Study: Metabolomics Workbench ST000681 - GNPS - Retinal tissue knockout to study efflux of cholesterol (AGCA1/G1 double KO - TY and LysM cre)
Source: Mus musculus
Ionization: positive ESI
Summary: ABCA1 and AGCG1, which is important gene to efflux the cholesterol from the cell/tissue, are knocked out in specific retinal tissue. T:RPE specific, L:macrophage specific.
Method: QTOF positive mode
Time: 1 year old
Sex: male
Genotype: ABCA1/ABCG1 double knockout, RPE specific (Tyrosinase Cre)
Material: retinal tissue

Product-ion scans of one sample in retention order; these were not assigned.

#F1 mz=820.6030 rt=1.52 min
[732.546,100]
[776.573,81]
[820.599,21]
[621.396,18]
[547.331,15]
[556.440,11]
[591.355,10]
[177.111,4]

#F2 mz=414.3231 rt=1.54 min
[159.115,100]
[397.294,42]
[271.154,40]
[361.179,40]
[189.127,35]
[133.064,29]
[414.324,26]
[355.189,15]
[121.065,15]
[205.121,13]
[372.216,12]
[165.091,11]
[144.094,9]
[309.185,8]
[119.084,7]
[131.085,7]
[133.085,6]
[372.347,6]
[339.191,5]
[59.062,5]
[323.260,5]
[361.273,5]
[372.310,5]
[361.380,4]
[88.113,4]
[339.250,4]
[157.098,4]
[355.300,4]
[301.138,4]
[295.266,3]
[355.101,3]
[372.254,3]
[183.103,3]
[147.077,3]
[397.196,3]

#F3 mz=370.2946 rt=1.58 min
[157.100,100]
[346.272,51]
[227.126,25]
[142.078,24]
[366.264,17]
[203.142,15]
[370.296,12]
[337.227,12]
[354.256,11]
[203.109,10]
[165.091,10]
[121.065,10]
[349.296,8]
[353.264,8]
[133.067,5]
[335.301,5]
[279.088,5]
[341.096,5]
[366.289,4]
[366.232,4]
[366.326,4]
[233.164,3]
[119.085,3]
[354.337,3]
[88.114,3]
[141.072,3]
[329.273,3]
[185.128,3]

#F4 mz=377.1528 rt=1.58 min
[157.100,100]
[346.274,43]
[142.077,36]
[227.130,28]
[370.296,25]
[366.265,21]
[159.116,18]
[203.142,17]
[349.289,11]
[337.225,10]
[370.209,9]
[165.090,9]
[370.269,9]
[203.110,8]
[292.989,6]
[141.070,6]
[256.975,6]
[279.103,6]
[366.152,6]
[366.248,6]
[59.063,5]
[353.209,5]
[354.237,5]
[354.291,5]
[175.134,5]
[346.309,5]
[119.085,4]
[133.064,4]
[209.115,4]
[279.076,4]
[354.256,4]
[274.979,4]
[342.266,4]
[353.252,3]
[253.071,3]

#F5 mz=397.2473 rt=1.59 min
[383.333,100]
[59.062,44]
[301.144,28]
[377.168,21]
[346.276,17]
[157.100,15]
[377.264,13]
[383.229,13]
[377.142,12]
[383.167,11]
[366.269,11]
[366.217,10]
[227.132,9]
[377.217,8]
[292.980,8]
[383.254,7]
[203.137,7]
[383.271,6]
[354.251,6]
[309.187,6]
[133.068,6]
[274.978,6]
[365.302,6]
[309.202,5]
[135.078,5]
[370.274,5]
[159.119,5]
[370.297,5]
[370.371,5]
[297.068,4]
[165.094,4]
[227.120,4]
[309.172,4]
[263.122,3]
[342.280,3]
[133.098,3]

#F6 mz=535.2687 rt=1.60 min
[535.273,100]
[502.364,52]
[435.171,33]
[59.063,30]
[229.002,19]
[477.217,16]
[485.357,13]
[383.331,11]
[359.210,9]
[485.294,8]
[443.280,6]
[183.041,6]
[291.233,5]
[301.141,5]
[165.030,4]
[379.105,4]
[485.324,4]
[476.230,4]
[189.163,3]
[377.161,3]
[417.154,3]
[397.211,2]
[247.205,2]
[209.114,2]
[383.174,2]
[133.089,2]
[397.252,2]
[377.252,2]
[370.197,2]
[205.157,2]
[104.105,2]
[165.096,2]
[502.230,2]
[383.259,2]

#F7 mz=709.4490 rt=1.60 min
[605.425,100]
[535.280,31]
[709.452,23]
[605.322,11]
[435.170,10]
[535.334,8]
[535.425,6]
[502.371,5]
[535.359,5]
[477.212,5]
[485.358,4]
[502.394,4]
[535.403,3]
[605.345,3]
[383.324,3]

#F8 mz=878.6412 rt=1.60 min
[878.638,100]
[605.424,83]
[709.452,34]
[535.280,24]
[502.370,11]
[535.347,9]
[535.416,9]
[435.169,8]
[477.219,7]
[605.328,6]
[485.349,5]
[133.085,5]
[535.315,5]
[679.415,4]
[502.323,4]
[605.299,3]
[485.289,3]
[177.113,3]

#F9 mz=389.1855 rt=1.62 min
[199.168,100]
[389.190,66]
[287.224,29]
[59.063,19]
[219.221,17]
[287.168,13]
[273.209,12]
[287.136,10]
[304.239,10]
[304.140,9]
[287.079,8]
[273.223,8]
[269.244,7]
[255.242,7]
[304.285,6]
[372.313,5]
[133.062,5]
[175.102,5]
[269.264,4]
[237.223,4]
[372.333,4]
[304.171,4]
[304.250,4]
[273.194,3]
[270.243,3]
[147.113,3]
[245.140,3]
[133.094,3]

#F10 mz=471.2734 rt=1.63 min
[468.389,100]
[283.174,71]
[451.361,22]
[119.086,10]
[177.110,7]
[133.086,6]
[454.295,4]
[445.297,4]

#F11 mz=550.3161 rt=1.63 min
[533.345,100]
[468.385,27]
[550.316,13]
[119.085,10]
[283.173,9]
[533.280,8]
[451.365,6]
[237.163,4]

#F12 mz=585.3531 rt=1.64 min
[533.344,100]
[468.389,21]
[533.289,14]
[585.355,12]
[550.294,8]
[237.167,8]
[283.171,7]
[550.328,7]
[451.369,4]
[309.137,4]
[59.063,3]
[119.084,3]
